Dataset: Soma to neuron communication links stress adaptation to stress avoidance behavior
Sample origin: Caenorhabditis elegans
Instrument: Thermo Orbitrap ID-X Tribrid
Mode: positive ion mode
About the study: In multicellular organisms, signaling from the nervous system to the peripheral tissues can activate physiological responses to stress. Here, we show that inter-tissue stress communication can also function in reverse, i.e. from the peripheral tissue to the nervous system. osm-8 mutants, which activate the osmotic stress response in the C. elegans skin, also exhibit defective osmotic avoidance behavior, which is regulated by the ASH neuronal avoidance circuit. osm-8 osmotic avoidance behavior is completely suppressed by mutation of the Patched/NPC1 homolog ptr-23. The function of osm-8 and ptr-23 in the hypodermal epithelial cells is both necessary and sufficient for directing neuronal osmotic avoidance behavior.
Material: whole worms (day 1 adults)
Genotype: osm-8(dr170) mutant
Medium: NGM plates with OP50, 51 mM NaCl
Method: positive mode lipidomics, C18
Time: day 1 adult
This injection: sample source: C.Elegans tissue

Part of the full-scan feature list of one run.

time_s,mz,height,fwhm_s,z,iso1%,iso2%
775,382.2435,9.8e4,37,-,-,-
777,754.5383,5.9e5,9,1,48,-
777,792.5901,4.4e5,11,1,50,-
777,360.2381,2.8e5,46,-,-,-
777,406.2798,2.3e5,40,-,-,-
777,1034.7976,2.0e5,11,1,74,-
777,504.3166,1.5e5,40,-,-,-
777,488.3217,1.4e5,40,-,-,-
777,517.9027,1.3e5,9,2,63,-
777,782.6043,1.2e5,9,-,-,-
777,762.5440,1.1e5,8,-,-,-
777,762.5666,1.1e5,12,-,-,-
777,464.3216,1.0e5,41,-,-,-
777,381.1884,9.8e4,41,-,-,-
778,386.2537,2.1e5,41,-,-,-
778,738.5432,1.9e5,8,1,41,-
778,831.6221,1.5e5,6,-,-,-
778,341.1570,1.3e5,40,-,-,-
778,808.5465,1.0e5,6,-,-,-
780,803.5913,2.2e5,11,1,42,-
780,430.2798,1.7e5,43,-,-,-
780,304.2118,1.5e5,40,-,-,-
780,502.3373,1.1e5,67,-,-,-
781,734.5693,6.1e5,9,1,44,-
781,726.5046,2.7e5,9,1,54,-
784,1434.0530,2.8e5,8,1,76,-
784,1464.1002,1.5e5,6,1,96,-
784,791.5899,1.3e5,14,-,-,-
784,538.5194,9.6e4,9,-,-,-
786,782.5665,6.9e5,15,1,55,-
786,818.6376,6.9e5,12,1,58,18
786,1460.0684,2.8e5,9,1,93,33
786,682.5403,2.2e5,18,1,67,-
787,1490.1152,5.0e5,9,1,85,41
787,752.5197,3.9e5,12,-,-,-
789,786.6381,6.2e5,12,1,33,-
789,822.6006,5.2e5,9,1,50,-
789,605.5500,2.8e5,11,1,40,-
790,797.5910,3.1e5,9,2,98,-
790,873.7058,2.4e5,12,1,53,-
790,777.5649,2.4e5,11,1,50,-
790,903.7147,1.8e5,11,1,67,-
790,887.7198,1.6e5,9,1,52,-
790,785.0851,1.2e5,8,2,52,-
790,820.6061,1.2e5,6,-,-,-
792,786.5385,2.1e5,11,1,51,-
792,1190.8896,1.6e5,8,2,83,-
792,809.0834,1.6e5,11,-,-,-
792,799.5470,1.3e5,11,-,-,-
793,824.5577,1.9e5,14,1,39,-
793,890.5841,1.3e5,15,-,-,-
798,764.5206,1.2e5,9,-,-,-
799,692.5223,3.8e5,11,1,47,-
801,726.5430,4.3e5,11,1,44,-
802,776.5799,1.4e5,9,-,-,-
804,793.6426,6.2e5,11,1,48,-
804,388.2694,2.8e5,61,-,-,-
804,366.2485,1.5e5,49,-,-,-
804,295.1151,1.1e5,40,-,-,-
804,409.2633,1.0e5,49,-,-,-
804,397.1832,9.6e4,52,-,-,-
805,718.5381,1.0e6,9,1,49,10
805,350.2173,4.5e5,52,1,18,-
805,376.2329,4.2e5,61,-,-,-
805,434.2747,2.6e5,58,-,-,-
805,478.3010,2.2e5,55,-,-,-
805,438.2696,1.8e5,55,-,-,-
805,430.2798,1.7e5,56,-,-,-
805,424.2541,1.5e5,49,-,-,-
805,410.2747,1.3e5,35,-,-,-
805,430.3162,1.2e5,56,-,-,-
805,536.3428,1.2e5,56,-,-,-
805,391.2521,1.1e5,32,-,-,-
805,339.1414,1.1e5,53,-,-,-
805,740.5197,1.0e5,8,-,-,-
805,377.2283,9.8e4,49,-,-,-
807,788.5800,4.2e5,9,1,43,19
807,805.6063,3.5e5,9,1,44,-
807,764.5587,3.4e5,9,1,49,-
807,464.2853,3.3e5,56,-,-,-
807,374.2537,2.7e5,58,1,20,-
807,462.3060,2.7e5,58,1,24,-
807,418.2799,2.6e5,55,1,22,-
807,748.5852,2.6e5,17,1,50,-
807,406.2798,2.1e5,53,-,-,-
807,466.3009,1.9e5,53,-,-,-
807,402.2850,1.8e5,56,-,-,-
807,810.5636,1.5e5,9,1,62,-
807,482.2959,1.5e5,44,-,-,-
807,332.2431,1.4e5,46,-,-,-
807,341.1570,1.2e5,50,-,-,-
807,802.5351,1.1e5,9,-,-,-
809,406.2435,5.4e5,58,1,24,-
809,346.2224,5.4e5,56,-,-,-
809,836.6160,5.0e5,11,1,53,17
809,448.2904,4.2e5,56,-,-,-
809,352.2330,3.2e5,50,-,-,-
809,432.2955,2.9e5,56,-,-,-
809,833.6379,2.5e5,9,1,51,-
809,362.2537,1.5e5,55,-,-,-
809,368.2278,1.5e5,49,-,-,-
809,480.2802,1.5e5,52,-,-,-
809,512.4155,1.5e5,137,-,-,-
809,304.2118,1.4e5,55,-,-,-
809,329.1570,1.3e5,50,-,-,-
809,336.2380,1.2e5,50,-,-,-
809,323.1464,1.1e5,40,-,-,-
810,334.2224,3.8e5,56,-,-,-
810,392.2643,3.5e5,52,-,-,-
810,306.1911,3.1e5,53,-,-,-
810,402.2486,2.2e5,56,-,-,-
810,1034.7976,1.7e5,9,1,61,-
810,494.2960,1.6e5,53,-,-,-
810,490.3374,1.5e5,55,-,-,-
810,474.3060,1.4e5,53,-,-,-
810,610.1841,1.3e5,8,-,-,-
810,356.2431,9.7e4,59,-,-,-
812,408.2591,5.0e5,50,-,-,-
812,348.2380,2.9e5,52,-,-,-
812,784.5851,2.0e5,11,1,45,-
812,294.1911,1.9e5,50,-,-,-
812,376.2693,1.6e5,56,-,-,-
812,676.5273,1.4e5,9,-,-,-
812,385.1833,1.4e5,50,-,-,-
812,390.2850,1.4e5,52,-,-,-
812,460.3268,1.3e5,53,-,-,-
812,700.5277,1.2e5,6,-,-,-
812,492.3163,1.2e5,56,-,-,-
812,738.5433,1.1e5,11,-,-,-
812,458.2748,1.1e5,55,-,-,-
812,421.2626,1.0e5,49,-,-,-
812,791.5905,9.7e4,9,-,-,-
812,381.1883,9.7e4,53,-,-,-
813,422.2748,2.2e5,50,-,-,-
813,506.3323,2.1e5,49,-,-,-
813,378.2485,1.8e5,55,-,-,-
813,450.3060,1.8e5,55,-,-,-
813,400.2693,1.2e5,53,-,-,-
813,426.2697,1.1e5,50,-,-,-
813,436.2903,1.0e5,61,-,-,-
815,446.2747,2.3e5,55,-,-,-
815,330.2275,1.8e5,56,-,-,-
815,794.5692,1.6e5,15,1,53,-
815,476.3216,1.4e5,53,-,-,-
815,658.5197,1.3e5,6,-,-,-
815,700.5663,1.1e5,8,-,-,-
815,405.2676,9.6e4,56,-,-,-
816,848.6162,7.4e5,9,1,51,14
816,821.6019,4.2e5,11,1,49,-
816,790.5354,2.1e5,9,1,44,-
816,446.3111,2.1e5,58,-,-,-
816,504.3165,1.4e5,58,-,-,-
816,826.5565,1.2e5,12,-,-,-
816,804.5748,1.2e5,9,-,-,-
816,829.6058,1.0e5,6,-,-,-
816,382.2435,9.7e4,52,-,-,-
818,772.5848,7.8e5,9,1,43,-
818,778.5954,7.6e5,11,1,46,12
818,413.2661,4.6e5,53,1,25,-
818,302.1962,3.2e5,58,-,-,-
818,478.3890,3.1e5,50,1,32,-
818,274.2740,1.4e5,56,-,-,-
818,421.2545,1.2e5,49,-,-,-
818,383.1676,9.6e4,37,-,-,-
819,834.5980,3.7e5,11,1,67,-
819,658.5403,2.1e5,9,1,47,-
819,358.2588,1.3e5,55,-,-,-
819,870.6693,9.8e4,17,-,-,-
821,808.6195,1.5e5,9,-,-,-
821,669.3339,1.1e5,6,-,-,-
821,449.2942,1.0e5,52,-,-,-
821,504.3531,1.0e5,102,-,-,-
821,433.2543,9.9e4,49,-,-,-
821,873.7053,9.7e4,12,-,-,-
822,644.5248,5.6e5,11,1,44,-
822,550.6284,1.5e5,12,1,39,-
822,649.4802,1.5e5,9,-,-,-
822,344.2431,1.4e5,53,-,-,-
822,672.5561,1.4e5,11,-,-,-
824,728.5587,6.7e5,11,1,52,11
824,776.5577,1.0e5,6,-,-,-
825,846.5977,8.7e5,11,1,53,-
825,882.6692,5.1e5,9,1,59,-
827,772.5250,4.4e5,9,1,35,-
827,941.6800,3.5e5,9,1,52,-
827,692.5223,3.4e5,9,1,44,-
827,520.3474,1.1e5,55,-,-,-
828,770.6054,2.6e5,11,1,61,-
828,778.5354,1.2e5,8,-,-,-
828,865.6513,9.8e4,6,-,-,-
830,1468.0739,2.1e5,8,1,100,66
830,1474.0845,1.1e5,6,1,92,-
830,449.3376,9.9e4,52,-,-,-
831,740.5200,2.9e5,18,1,49,-
831,1436.0689,2.3e5,11,1,80,-
831,1494.0882,1.2e5,6,-,-,-
831,536.3063,9.6e4,53,-,-,-
833,780.5535,6.3e5,9,1,49,13
834,1488.1000,9.0e5,8,1,95,47
834,1462.0845,7.8e5,9,1,92,47
